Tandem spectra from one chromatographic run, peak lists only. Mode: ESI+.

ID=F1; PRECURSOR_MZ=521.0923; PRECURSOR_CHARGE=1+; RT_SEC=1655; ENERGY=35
M/Z;relative abundance
345.059;1.000

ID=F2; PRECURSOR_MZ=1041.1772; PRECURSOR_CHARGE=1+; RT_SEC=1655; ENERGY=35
M/Z;relative abundance
805.177;1.000

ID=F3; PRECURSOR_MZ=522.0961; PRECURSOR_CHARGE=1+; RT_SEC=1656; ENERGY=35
M/Z;relative abundance
345.055;1.000
346.059;0.609

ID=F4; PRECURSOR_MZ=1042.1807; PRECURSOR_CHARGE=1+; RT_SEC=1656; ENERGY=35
M/Z;relative abundance
525.362;0.326
661.276;1.000
776.078;0.604

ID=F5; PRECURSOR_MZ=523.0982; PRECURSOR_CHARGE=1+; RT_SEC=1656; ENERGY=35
M/Z;relative abundance
345.101;0.519
346.124;1.000
347.114;0.505

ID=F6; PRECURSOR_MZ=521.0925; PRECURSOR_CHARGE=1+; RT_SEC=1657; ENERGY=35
M/Z;relative abundance
345.037;1.000

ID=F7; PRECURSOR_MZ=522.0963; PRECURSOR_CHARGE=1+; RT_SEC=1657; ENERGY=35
M/Z;relative abundance
345.031;1.000
346.049;0.668

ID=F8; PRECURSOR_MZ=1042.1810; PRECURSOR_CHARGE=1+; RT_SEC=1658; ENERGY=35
M/Z;relative abundance
741.717;0.724
865.196;1.000

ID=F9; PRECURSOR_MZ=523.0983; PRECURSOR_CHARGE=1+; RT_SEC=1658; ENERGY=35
M/Z;relative abundance
345.049;0.673
346.052;1.000
347.077;0.988

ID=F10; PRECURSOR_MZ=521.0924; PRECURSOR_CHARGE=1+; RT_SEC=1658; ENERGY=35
M/Z;relative abundance
345.064;1.000

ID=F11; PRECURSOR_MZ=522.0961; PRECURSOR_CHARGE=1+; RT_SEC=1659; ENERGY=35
M/Z;relative abundance
345.142;1.000
346.082;0.734

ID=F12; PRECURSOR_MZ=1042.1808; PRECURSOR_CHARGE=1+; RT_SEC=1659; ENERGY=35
M/Z;relative abundance
698.277;0.250
702.299;1.000
912.443;0.423
986.149;0.075
994.561;0.241
1006.742;0.175
1023.399;0.148

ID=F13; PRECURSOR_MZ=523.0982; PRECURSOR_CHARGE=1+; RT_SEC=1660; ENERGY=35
M/Z;relative abundance
345.055;0.652
346.047;0.950
347.049;1.000

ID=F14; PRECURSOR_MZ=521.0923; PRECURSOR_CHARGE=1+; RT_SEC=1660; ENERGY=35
M/Z;relative abundance
345.075;1.000

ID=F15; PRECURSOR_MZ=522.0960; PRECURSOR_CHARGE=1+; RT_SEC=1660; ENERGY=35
M/Z;relative abundance
345.051;1.000
346.062;0.805

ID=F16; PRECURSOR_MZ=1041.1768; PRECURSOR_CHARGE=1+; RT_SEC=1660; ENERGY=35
M/Z;relative abundance
1012.457;1.000

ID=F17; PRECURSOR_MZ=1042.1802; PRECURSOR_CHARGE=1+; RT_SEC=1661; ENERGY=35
M/Z;relative abundance
535.752;1.000
705.351;0.744
847.469;0.280
980.541;0.570

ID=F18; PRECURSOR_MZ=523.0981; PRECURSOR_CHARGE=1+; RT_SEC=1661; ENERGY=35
M/Z;relative abundance
345.144;0.540
346.103;0.490
347.075;1.000

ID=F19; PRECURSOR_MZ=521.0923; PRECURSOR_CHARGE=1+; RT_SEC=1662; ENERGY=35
M/Z;relative abundance
345.069;1.000

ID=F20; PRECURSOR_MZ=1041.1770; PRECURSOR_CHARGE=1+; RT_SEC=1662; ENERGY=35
M/Z;relative abundance
551.426;1.000

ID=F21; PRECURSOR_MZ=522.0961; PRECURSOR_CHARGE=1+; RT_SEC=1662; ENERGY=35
M/Z;relative abundance
345.082;1.000
346.075;0.602

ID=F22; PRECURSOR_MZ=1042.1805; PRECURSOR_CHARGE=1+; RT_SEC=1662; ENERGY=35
M/Z;relative abundance
648.601;1.000
800.511;0.539
1024.313;0.834

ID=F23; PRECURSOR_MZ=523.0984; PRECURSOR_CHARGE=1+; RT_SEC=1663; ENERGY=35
M/Z;relative abundance
345.132;0.547
346.132;1.000
347.111;0.510

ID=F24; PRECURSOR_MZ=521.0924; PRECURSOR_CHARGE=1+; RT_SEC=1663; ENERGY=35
M/Z;relative abundance
345.068;1.000

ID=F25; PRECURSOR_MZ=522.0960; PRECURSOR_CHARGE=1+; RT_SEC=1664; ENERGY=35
M/Z;relative abundance
345.061;1.000
346.049;0.908

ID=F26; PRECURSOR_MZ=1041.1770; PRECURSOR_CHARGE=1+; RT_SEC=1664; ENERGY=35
M/Z;relative abundance
1022.979;1.000

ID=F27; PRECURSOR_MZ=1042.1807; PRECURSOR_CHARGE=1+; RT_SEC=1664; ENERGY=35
M/Z;relative abundance
865.468;1.000
904.468;0.663
967.491;0.137

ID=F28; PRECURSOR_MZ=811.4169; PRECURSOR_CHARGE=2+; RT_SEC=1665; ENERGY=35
M/Z;relative abundance
665.783;0.170
666.498;0.182
680.031;0.988
680.812;0.165
722.530;0.220
736.249;0.635
736.924;1.000
788.106;0.241
793.419;0.121
1065.320;0.112
1164.479;0.257
1165.516;0.212
1221.426;0.114
1222.385;0.134

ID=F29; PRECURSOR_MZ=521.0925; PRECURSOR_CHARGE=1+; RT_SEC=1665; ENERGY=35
M/Z;relative abundance
345.066;1.000

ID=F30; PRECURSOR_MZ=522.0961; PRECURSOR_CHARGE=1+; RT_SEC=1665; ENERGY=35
M/Z;relative abundance
345.130;1.000
346.107;0.570

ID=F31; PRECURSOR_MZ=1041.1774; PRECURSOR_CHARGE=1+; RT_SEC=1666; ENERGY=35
M/Z;relative abundance
642.993;1.000
849.182;0.356
865.666;0.192
1023.570;0.241

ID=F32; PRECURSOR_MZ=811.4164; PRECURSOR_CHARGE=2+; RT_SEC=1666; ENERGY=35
M/Z;relative abundance
666.069;0.232
679.826;0.382
680.457;0.366
722.359;0.097
723.033;0.131
736.547;1.000
737.393;0.176
788.159;0.156
793.520;0.087
1065.401;0.100
1164.436;0.206
1165.474;0.131
1221.430;0.112
1222.470;0.091

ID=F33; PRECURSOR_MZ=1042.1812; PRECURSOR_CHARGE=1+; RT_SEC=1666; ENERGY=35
M/Z;relative abundance
785.855;0.500
879.169;0.258
981.195;0.178
1020.854;1.000

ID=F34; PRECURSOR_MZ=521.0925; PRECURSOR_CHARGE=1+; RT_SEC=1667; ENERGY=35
M/Z;relative abundance
345.085;1.000

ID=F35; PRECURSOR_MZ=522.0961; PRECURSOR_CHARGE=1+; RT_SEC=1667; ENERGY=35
M/Z;relative abundance
345.067;1.000
346.071;0.827

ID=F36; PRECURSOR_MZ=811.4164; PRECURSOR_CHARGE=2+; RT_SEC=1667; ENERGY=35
M/Z;relative abundance
665.722;0.170
666.447;0.238
679.747;0.381
680.449;0.643
722.687;0.244
727.766;0.120
736.238;0.471
736.947;1.000
788.124;0.214
1065.442;0.110
1164.466;0.193
1165.426;0.236
1221.385;0.119
1222.423;0.148

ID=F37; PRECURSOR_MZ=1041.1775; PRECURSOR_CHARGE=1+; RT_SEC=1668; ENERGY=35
M/Z;relative abundance
347.243;0.446
606.296;0.791
965.184;1.000

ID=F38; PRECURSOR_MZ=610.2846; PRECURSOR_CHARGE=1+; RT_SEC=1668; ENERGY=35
M/Z;relative abundance
195.125;0.177
224.120;0.039
236.151;0.098
365.222;0.144
366.265;0.045
368.215;0.112
397.169;1.000
398.188;0.217
436.093;0.138
448.152;0.993
449.164;0.228
577.245;0.242
578.299;0.076
592.162;0.029

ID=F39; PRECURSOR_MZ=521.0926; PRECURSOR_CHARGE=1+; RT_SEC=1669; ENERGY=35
M/Z;relative abundance
345.056;1.000

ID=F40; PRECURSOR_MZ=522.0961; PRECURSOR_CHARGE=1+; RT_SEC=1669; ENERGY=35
M/Z;relative abundance
345.043;1.000
346.080;0.969

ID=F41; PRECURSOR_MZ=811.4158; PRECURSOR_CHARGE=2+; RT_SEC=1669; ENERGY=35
M/Z;relative abundance
666.050;0.210
679.751;0.338
680.417;0.408
722.513;0.181
727.897;0.066
736.552;1.000
737.385;0.126
787.768;0.068
788.452;0.117
1065.375;0.098
1164.465;0.199
1165.499;0.151
1221.487;0.103
1222.422;0.070

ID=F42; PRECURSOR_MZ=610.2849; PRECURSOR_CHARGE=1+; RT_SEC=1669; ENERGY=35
M/Z;relative abundance
174.167;0.042
195.195;0.183
236.156;0.080
365.195;0.136
366.236;0.053
368.183;0.099
397.169;0.923
398.175;0.253
436.057;0.124
448.163;1.000
449.226;0.256
577.187;0.236
578.248;0.078
592.252;0.035

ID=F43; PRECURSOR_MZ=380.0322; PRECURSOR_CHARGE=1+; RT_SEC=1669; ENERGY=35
M/Z;relative abundance
310.004;0.081
311.043;0.336
311.963;1.000

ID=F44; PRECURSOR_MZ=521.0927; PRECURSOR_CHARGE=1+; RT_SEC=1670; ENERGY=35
M/Z;relative abundance
345.029;1.000

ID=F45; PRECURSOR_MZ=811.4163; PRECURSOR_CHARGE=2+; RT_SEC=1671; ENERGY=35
M/Z;relative abundance
666.074;0.230
679.712;0.316
680.351;0.330
680.960;0.115
722.625;0.154
736.549;1.000
737.461;0.170
788.044;0.144
793.581;0.075
1065.347;0.097
1164.425;0.173
1165.449;0.132
1221.472;0.097
1222.500;0.087

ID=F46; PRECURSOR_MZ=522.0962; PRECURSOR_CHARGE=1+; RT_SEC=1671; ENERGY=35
M/Z;relative abundance
345.075;0.701
346.053;1.000

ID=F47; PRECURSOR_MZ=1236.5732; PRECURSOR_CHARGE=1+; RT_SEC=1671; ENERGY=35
M/Z;relative abundance
714.303;0.345
1167.314;1.000

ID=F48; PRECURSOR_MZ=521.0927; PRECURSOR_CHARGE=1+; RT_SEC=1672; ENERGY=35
M/Z;relative abundance
345.019;1.000

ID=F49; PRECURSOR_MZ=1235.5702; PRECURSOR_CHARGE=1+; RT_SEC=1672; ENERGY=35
M/Z;relative abundance
1189.942;1.000

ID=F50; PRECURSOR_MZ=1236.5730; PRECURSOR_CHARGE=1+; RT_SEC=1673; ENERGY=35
M/Z;relative abundance
742.090;0.356
1041.320;0.331
1204.386;1.000

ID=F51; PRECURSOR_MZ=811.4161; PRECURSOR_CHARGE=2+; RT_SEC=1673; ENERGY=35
M/Z;relative abundance
666.086;0.230
679.858;0.335
680.465;0.399
722.335;0.113
723.013;0.130
736.538;1.000
737.443;0.177
788.044;0.138
793.609;0.063
1065.392;0.091
1164.462;0.213
1165.434;0.148
1221.499;0.101
1222.527;0.082

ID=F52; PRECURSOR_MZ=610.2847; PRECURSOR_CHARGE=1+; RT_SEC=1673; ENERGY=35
M/Z;relative abundance
195.120;0.159
236.210;0.099
365.153;0.166
366.216;0.055
368.135;0.109
397.206;1.000
398.227;0.249
434.182;0.035
436.179;0.141
448.208;0.953
449.224;0.235
577.247;0.221
578.202;0.101
592.226;0.035

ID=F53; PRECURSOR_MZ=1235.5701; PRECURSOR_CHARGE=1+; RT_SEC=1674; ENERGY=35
M/Z;relative abundance
932.447;0.868
1069.791;1.000

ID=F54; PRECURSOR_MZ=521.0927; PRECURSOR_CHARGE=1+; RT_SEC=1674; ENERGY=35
M/Z;relative abundance
345.032;1.000

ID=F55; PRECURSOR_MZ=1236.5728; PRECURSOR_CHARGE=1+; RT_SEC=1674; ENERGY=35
M/Z;relative abundance
746.356;0.825
853.222;0.532
1088.275;1.000
1211.335;0.880
1214.068;0.252

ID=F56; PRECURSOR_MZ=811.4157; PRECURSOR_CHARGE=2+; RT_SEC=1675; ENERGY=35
M/Z;relative abundance
665.772;0.118
666.513;0.149
680.023;0.692
680.907;0.131
723.085;0.151
736.574;1.000
737.449;0.166
788.086;0.159
1065.349;0.087
1066.429;0.081
1164.439;0.200
1165.491;0.134
1221.482;0.102
1222.460;0.082

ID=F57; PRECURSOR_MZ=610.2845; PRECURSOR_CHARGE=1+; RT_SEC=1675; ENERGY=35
M/Z;relative abundance
174.114;0.034
195.123;0.169
224.143;0.030
236.157;0.086
365.182;0.118
366.202;0.045
368.156;0.102
397.161;0.933
398.199;0.230
436.114;0.136
448.198;1.000
449.288;0.224
577.219;0.197
578.227;0.091

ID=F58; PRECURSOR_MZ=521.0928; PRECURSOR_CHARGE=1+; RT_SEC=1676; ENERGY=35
M/Z;relative abundance
345.085;1.000

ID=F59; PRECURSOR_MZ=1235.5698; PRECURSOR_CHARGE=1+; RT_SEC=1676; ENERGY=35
M/Z;relative abundance
413.316;1.000
1023.066;0.401

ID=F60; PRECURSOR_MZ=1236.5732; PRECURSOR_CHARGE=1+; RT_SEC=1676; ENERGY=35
M/Z;relative abundance
756.786;1.000
869.354;0.846

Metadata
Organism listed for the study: Spinacia oleracea
Mass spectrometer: LTQ-FT (Thermo Fisher Scientific)
This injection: tissue: leaf; organism: Spinacia oleracea; treatment: no film
Accession: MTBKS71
